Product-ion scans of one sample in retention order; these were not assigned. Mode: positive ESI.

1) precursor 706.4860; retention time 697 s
186.127[4.4],365.136[60.0],366.142[12.8],380.243[4.6],389.248[8.0],
438.291[8.5],447.294[9.7],467.312[13.2],467.808[4.1],496.845[5.1],
505.330[5.1],679.467[6.1],706.486[100.0]

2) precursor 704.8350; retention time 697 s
175.137[10.2],365.139[100.0],366.141[25.2],380.247[16.3],389.254[11.5],
409.273[26.5],438.293[12.2],447.298[12.7],467.316[18.6],496.332[14.1],
496.831[11.6],505.337[16.7],621.426[9.4],679.477[18.0]

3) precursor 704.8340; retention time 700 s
117.091[23.8],157.101[14.6],175.134[13.5],186.125[15.1],313.199[11.9],
331.215[13.7],365.138[100.0],366.145[10.7],371.246[27.5],380.250[13.1],
389.251[19.8],408.258[9.7],409.268[43.0],429.282[15.8],438.287[23.8],
438.795[13.0],447.296[22.0],467.306[23.5],467.811[17.1],468.319[10.7],
496.333[17.5],496.835[16.1],505.334[28.3],525.353[16.4],525.860[14.9],
554.381[9.8],563.374[14.1],621.422[19.8],679.459[28.7]

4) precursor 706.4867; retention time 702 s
117.089[1.7],175.135[1.5],186.126[2.1],244.164[1.3],261.141[1.3],
313.201[1.9],342.219[2.1],351.224[1.6],365.137[12.3],366.143[3.4],
371.244[2.2],380.250[3.7],380.742[1.6],389.255[3.9],390.255[1.4],
409.271[3.9],409.765[2.1],438.288[5.3],447.297[2.8],467.306[4.5],
496.327[1.6],496.838[2.1],505.339[2.4],525.352[2.9],525.858[2.4],
554.376[1.9],554.879[1.3],563.379[2.6],564.381[1.6],583.392[1.9],
612.415[1.6],621.388[1.6],621.421[2.2],622.423[1.9],679.468[4.1],
706.486[100.0]

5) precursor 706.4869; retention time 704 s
99.079[1.7],117.091[1.6],157.104[1.7],175.134[2.4],186.125[1.6],
313.199[2.0],331.208[1.5],342.222[2.1],351.230[1.7],351.726[1.6],
365.138[10.6],371.244[1.7],380.247[3.0],380.753[1.9],389.253[2.5],
409.269[5.0],409.767[1.8],410.275[2.2],438.289[5.1],438.792[1.9],
447.296[5.5],467.311[6.4],467.810[2.3],496.331[4.4],496.833[2.4],
505.340[2.8],525.358[2.5],525.856[1.3],554.381[2.5],554.875[1.6],
563.385[3.4],583.902[2.4],603.407[1.7],621.424[3.3],679.462[3.1],
706.487[100.0]

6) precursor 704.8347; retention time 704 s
108.085[17.9],117.091[36.8],157.121[17.0],175.135[15.1],186.124[17.1],
233.175[29.9],244.170[17.9],313.206[24.1],351.224[23.7],365.138[100.0],
371.238[29.8],380.246[39.1],389.252[51.5],390.249[14.6],409.269[68.0],
409.767[26.3],438.293[48.5],438.793[33.5],447.295[67.7],467.313[53.5],
467.813[46.9],496.329[71.0],496.833[52.4],505.333[46.5],525.350[31.0],
525.854[35.8],554.372[23.2],563.376[37.5],564.381[16.7],583.399[23.1],
583.902[18.4],612.423[15.0],621.420[60.9],641.450[17.4],679.461[46.0],
680.487[18.2]

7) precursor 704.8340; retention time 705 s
117.091[26.4],157.101[24.8],157.121[16.7],175.132[16.7],186.123[26.3],
233.177[31.1],313.198[30.5],322.203[17.9],351.227[40.8],365.138[100.0],
371.240[25.8],380.247[42.2],380.748[29.1],389.254[42.4],400.264[17.3],
409.269[59.3],409.770[31.4],438.290[91.4],438.788[44.4],439.296[17.7],
447.297[81.0],467.308[75.2],467.816[34.5],468.312[18.3],496.329[43.9],
496.835[22.9],497.332[19.1],505.334[56.2],525.353[51.7],525.854[21.2],
554.373[27.9],554.881[17.7],563.383[43.3],621.423[57.2],622.426[18.0],
679.467[65.9]

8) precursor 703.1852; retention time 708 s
117.093[36.9],157.102[22.9],175.135[28.0],186.123[46.3],233.175[22.2],
313.199[24.3],342.222[20.7],351.226[31.1],365.137[58.0],371.244[27.3],
380.249[59.5],389.253[68.8],409.272[96.0],409.773[52.6],438.291[86.9],
438.791[46.0],447.296[70.5],448.295[24.5],467.308[100.0],467.815[42.1],
468.316[20.0],496.336[49.9],496.832[42.5],505.343[60.1],525.351[47.9],
525.857[41.6],554.377[52.3],563.381[39.9],583.392[30.4],583.893[24.4],
612.417[23.7],621.421[31.8],679.465[72.6],680.471[26.5]

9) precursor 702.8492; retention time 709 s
117.090[50.8],157.105[25.8],175.135[26.3],186.122[27.7],313.204[19.8],
331.209[26.3],351.226[38.5],365.138[47.9],380.246[71.4],380.746[21.4],
389.251[64.0],409.269[67.0],409.771[34.5],410.271[19.9],429.285[23.0],
438.290[100.0],438.791[66.5],447.294[82.8],458.305[20.6],466.301[19.3],
467.311[98.2],467.809[54.8],468.313[25.3],496.333[74.1],496.829[37.8],
497.335[26.5],505.333[40.2],525.350[47.2],525.855[43.2],554.369[27.5],
554.880[29.4],563.381[46.3],583.390[19.6],621.414[37.3],679.463[72.2],
680.467[31.0]

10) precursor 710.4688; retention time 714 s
365.140[20.4],366.139[6.4],706.482[14.0],706.728[3.2],706.820[100.0],
707.155[71.8],707.488[28.2],707.821[9.2],708.159[4.6]

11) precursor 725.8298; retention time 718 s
313.202[5.3],351.226[6.0],380.249[4.7],409.273[4.0],438.291[6.2],
447.297[4.6],467.807[5.0],496.337[9.0],525.855[3.7],725.832[100.0]

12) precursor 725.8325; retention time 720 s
380.250[3.9],389.257[6.1],409.272[3.3],438.284[2.8],467.312[5.2],
496.825[2.7],525.351[2.8],554.371[2.9],583.386[2.5],725.834[100.0]

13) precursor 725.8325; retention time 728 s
117.090[0.7],157.101[0.8],331.207[1.1],337.105[0.7],380.749[1.5],
389.250[0.8],409.267[1.8],409.771[0.9],410.265[0.8],438.287[1.4],
447.293[1.1],467.315[2.0],467.815[1.0],496.337[1.0],505.330[1.6],
525.358[0.9],554.374[1.0],563.374[1.1],612.418[1.0],706.154[0.7],
725.831[100.0]

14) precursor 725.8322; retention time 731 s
140.071[2.5],158.964[2.8],226.950[9.0],252.877[5.0],306.900[2.7],
317.907[2.9],320.866[10.0],388.850[2.3],456.839[2.4],496.324[2.8],
706.478[2.5],725.832[100.0]

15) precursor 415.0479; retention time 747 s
105.033[36.2],106.034[3.9],149.059[100.0],150.063[10.8],150.984[10.6],
168.995[6.2],177.000[2.3],194.973[5.5],195.011[7.3],212.984[13.6],
230.999[4.3],238.999[21.8],240.004[3.0],257.012[2.9],265.015[5.1],
283.026[21.5],284.028[4.3],336.805[2.1],369.042[2.9],415.048[2.9]

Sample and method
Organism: Homo sapiens
Mass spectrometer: maXis
Preparation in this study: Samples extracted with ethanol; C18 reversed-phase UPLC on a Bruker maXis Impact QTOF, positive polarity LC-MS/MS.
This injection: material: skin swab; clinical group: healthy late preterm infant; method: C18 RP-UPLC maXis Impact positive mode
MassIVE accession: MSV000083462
